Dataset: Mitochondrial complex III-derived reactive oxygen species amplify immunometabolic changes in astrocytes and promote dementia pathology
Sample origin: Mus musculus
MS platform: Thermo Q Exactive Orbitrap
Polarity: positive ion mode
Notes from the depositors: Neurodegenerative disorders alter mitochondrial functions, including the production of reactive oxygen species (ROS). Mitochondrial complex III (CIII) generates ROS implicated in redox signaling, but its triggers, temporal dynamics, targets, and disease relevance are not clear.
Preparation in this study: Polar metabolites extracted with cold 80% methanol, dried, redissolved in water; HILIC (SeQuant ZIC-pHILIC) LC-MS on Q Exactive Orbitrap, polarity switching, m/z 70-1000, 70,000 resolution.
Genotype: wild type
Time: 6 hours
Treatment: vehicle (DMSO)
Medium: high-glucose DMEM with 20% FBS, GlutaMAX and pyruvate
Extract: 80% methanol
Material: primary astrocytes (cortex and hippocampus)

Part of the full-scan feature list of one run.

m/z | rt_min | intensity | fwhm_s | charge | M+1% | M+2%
218.124 | 9.39 | 1.4e6 | 12 | 1 | 8 | -
422.161 | 9.41 | 6.6e5 | 17 | - | - | -
385.128 | 9.43 | 1.2e6 | 13 | 1 | 20 | 5
106.086 | 9.45 | 7.6e5 | 8 | - | - | -
322.085 | 9.45 | 6.0e5 | 20 | 1 | 21 | 16
130.086 | 9.47 | 2.5e6 | 13 | 1 | 6 | -
98.071 | 9.55 | 8.2e5 | 19 | - | - | -
104.070 | 9.58 | 2.9e6 | 21 | 1 | 5 | -
106.086 | 9.58 | 8.4e5 | 11 | 1 | 5 | -
205.068 | 9.60 | 1.2e6 | 14 | - | - | -
285.042 | 9.62 | 6.2e5 | 12 | 1 | 17 | 16
263.060 | 9.66 | 4.0e6 | 15 | 1 | 13 | 14
203.052 | 9.66 | 1.9e6 | 8 | 1 | 6 | -
229.118 | 9.66 | 1.5e6 | 24 | 1 | 11 | -
244.079 | 9.66 | 7.2e5 | 8 | 1 | 7 | -
234.077 | 9.68 | 3.0e6 | 10 | 1 | 8 | 4
105.042 | 9.68 | 8.7e5 | 13 | 1 | 6 | -
391.101 | 9.68 | 7.0e5 | 7 | 1 | 12 | -
230.575 | 9.74 | 1.4e6 | 11 | 2 | 26 | -
221.018 | 9.74 | 1.0e6 | 24 | 1 | 8 | -
491.178 | 9.74 | 5.2e5 | 11 | 1 | 15 | -
280.091 | 9.76 | 1.1e8 | 22 | 1 | 9 | 1
269.094 | 9.76 | 6.4e6 | 20 | 2 | 27 | -
83.060 | 9.76 | 4.4e6 | 21 | - | - | -
133.073 | 9.76 | 9.0e5 | 5 | - | - | -
517.189 | 9.76 | 6.6e5 | 7 | 2 | 46 | -
296.065 | 9.78 | 7.5e6 | 22 | 1 | 8 | 7
408.630 | 9.78 | 1.3e6 | 9 | 2 | 54 | -
362.082 | 9.78 | 5.5e5 | 13 | - | - | -
397.645 | 9.80 | 1.5e7 | 13 | 2 | 38 | -
258.098 | 9.80 | 1.8e6 | 12 | - | - | -
81.045 | 9.80 | 9.8e5 | 43 | - | - | -
258.091 | 9.80 | 8.3e5 | 13 | - | - | -
336.086 | 9.80 | 7.6e5 | 14 | 1 | 7 | -
537.681 | 9.80 | 6.1e5 | 9 | 1 | 48 | -
526.196 | 9.82 | 5.1e7 | 12 | 2 | 50 | -
537.194 | 9.82 | 2.8e7 | 13 | 1 | 17 | 4
340.100 | 9.82 | 1.8e6 | 16 | 1 | 18 | 14
270.092 | 9.82 | 7.7e5 | 20 | 2 | 31 | -
258.109 | 9.84 | 3.1e8 | 14 | 1 | 9 | 1
783.298 | 9.84 | 1.4e6 | 9 | 2 | 83 | -
259.107 | 9.84 | 1.1e6 | 14 | - | - | -
665.745 | 9.84 | 9.3e5 | 11 | 2 | 57 | -
316.162 | 9.84 | 8.3e5 | 12 | 1 | 7 | -
124.999 | 9.84 | 5.7e5 | 12 | - | - | -
515.212 | 9.86 | 1.3e7 | 9 | 1 | 20 | 4
654.747 | 9.86 | 1.1e7 | 9 | 2 | 60 | -
132.066 | 9.86 | 6.7e6 | 14 | 1 | 7 | -
794.295 | 9.86 | 3.3e6 | 11 | 1 | 25 | 7
553.167 | 9.86 | 1.4e6 | 12 | - | - | -
184.073 | 9.86 | 5.8e5 | 13 | - | - | -
528.199 | 9.87 | 1.4e6 | 11 | - | - | -
120.065 | 9.89 | 1.6e6 | 4 | - | - | -
132.071 | 9.89 | 1.6e6 | 9 | - | - | -
463.180 | 9.91 | 9.4e6 | 9 | 2 | 41 | -
389.178 | 9.91 | 9.3e6 | 12 | 1 | 12 | 2
133.073 | 9.91 | 3.3e6 | 8 | - | - | -
668.264 | 9.91 | 2.3e6 | 9 | 1 | 19 | -
247.128 | 9.91 | 6.4e5 | 14 | - | - | -
411.160 | 9.93 | 4.4e6 | 11 | 1 | 17 | 1
334.628 | 9.93 | 1.8e6 | 11 | 2 | 34 | -
542.232 | 9.93 | 1.0e6 | 8 | 1 | 17 | -
474.170 | 9.93 | 6.3e5 | 11 | 1 | 28 | -
528.716 | 9.93 | 5.5e5 | 8 | 2 | 55 | -
83.060 | 9.95 | 4.4e6 | 15 | - | - | -
400.163 | 9.95 | 1.8e6 | 8 | 2 | 39 | -
102.055 | 9.95 | 1.5e6 | 5 | - | - | -
249.155 | 9.95 | 7.2e5 | 13 | - | - | -
132.076 | 9.97 | 3.2e8 | 18 | 1 | 0 | -
90.055 | 9.97 | 8.0e6 | 5 | - | - | -
263.145 | 9.97 | 7.2e6 | 9 | 1 | 8 | -
133.073 | 9.97 | 3.6e6 | 7 | 1 | 5 | -
114.066 | 9.97 | 9.0e5 | 18 | - | - | -
468.164 | 9.97 | 7.5e5 | 8 | 2 | 49 | -
285.127 | 9.97 | 7.4e5 | 8 | - | - | -
344.133 | 9.99 | 7.9e5 | 14 | 1 | 18 | -
170.032 | 9.99 | 7.1e5 | 11 | - | - | -
133.080 | 10.01 | 1.5e7 | 16 | 1 | 2 | -
154.058 | 10.01 | 8.5e6 | 9 | 1 | 4 | -
136.048 | 10.01 | 2.6e6 | 9 | 1 | 5 | -
132.071 | 10.01 | 2.1e6 | 14 | - | - | -
132.081 | 10.01 | 1.8e6 | 20 | - | - | -
399.136 | 10.01 | 1.2e6 | 9 | 1 | 26 | -
200.072 | 10.01 | 8.6e5 | 11 | 2 | 21 | -
339.606 | 10.01 | 7.3e5 | 7 | 2 | 52 | -
129.066 | 10.03 | 3.9e6 | 6 | - | - | -
132.082 | 10.03 | 2.2e6 | 16 | - | - | -
270.586 | 10.03 | 1.1e6 | 9 | 2 | 37 | -
132.069 | 10.03 | 7.2e5 | 9 | - | - | -
110.071 | 10.05 | 2.8e6 | 5 | - | - | -
74.060 | 10.05 | 2.6e6 | 6 | - | - | -
217.129 | 10.05 | 6.3e5 | 14 | 1 | 14 | -
157.074 | 10.07 | 1.9e6 | 5 | - | - | -
156.068 | 10.07 | 9.5e5 | 17 | - | - | -
91.058 | 10.07 | 8.8e5 | 6 | - | - | -
435.148 | 10.07 | 7.0e5 | 12 | 1 | 31 | 15
120.069 | 10.07 | 6.9e5 | 12 | 1 | 11 | -
120.061 | 10.07 | 6.0e5 | 7 | - | - | -
441.155 | 10.09 | 6.3e5 | 14 | - | - | -
252.077 | 10.09 | 5.5e5 | 9 | - | - | -
